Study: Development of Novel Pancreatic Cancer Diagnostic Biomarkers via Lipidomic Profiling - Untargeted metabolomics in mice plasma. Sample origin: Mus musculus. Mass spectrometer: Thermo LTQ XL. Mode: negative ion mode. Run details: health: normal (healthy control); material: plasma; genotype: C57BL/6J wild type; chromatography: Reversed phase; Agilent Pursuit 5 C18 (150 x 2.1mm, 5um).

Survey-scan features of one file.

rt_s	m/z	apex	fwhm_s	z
322	321.277	2.2e5	6	-
322	115.291	2.2e5	4	-
322	77.202	2.0e5	4	-
322	106.056	1.9e5	3	-
322	355.319	2.5e5	4	-
322	383.350	2.5e5	5	-
322	859.536	2.4e5	6	-
322	247.089	2.0e5	3	-
322	411.381	1.6e5	6	-
322	311.166	1.5e5	3	-
325	901.547	4.1e5	7	1
326	473.317	2.0e5	4	-
326	338.304	2.6e5	4	-
327	77.185	2.3e5	6	-
328	423.311	2.1e5	2	-
329	877.546	4.4e5	5	1
329	503.327	1.2e6	4	1
329	368.314	9.4e5	4	-
329	459.338	3.6e5	3	-
331	439.289	1.7e6	5	1
331	455.283	9.2e5	4	1
331	337.273	2.2e5	4	-
331	419.307	1.3e7	5	1
331	403.312	2.1e6	5	1
333	352.319	5.5e5	6	1
333	487.332	4.2e5	7	-
333	115.306	1.6e5	4	-
333	77.188	1.2e5	6	-
334	386.304	2.6e5	4	-
335	449.317	6.7e5	4	1
337	145.928	1.1e5	2	-
337	339.307	7.1e4	6	-
338	369.335	1.1e5	11	-
339	445.322	3.0e6	4	1
339	481.299	1.8e5	4	-
339	397.366	1.3e5	20	-
339	145.935	1.2e5	6	-
339	411.381	1.1e5	29	-
342	433.322	3.4e5	5	1
343	383.350	1.6e5	12	-
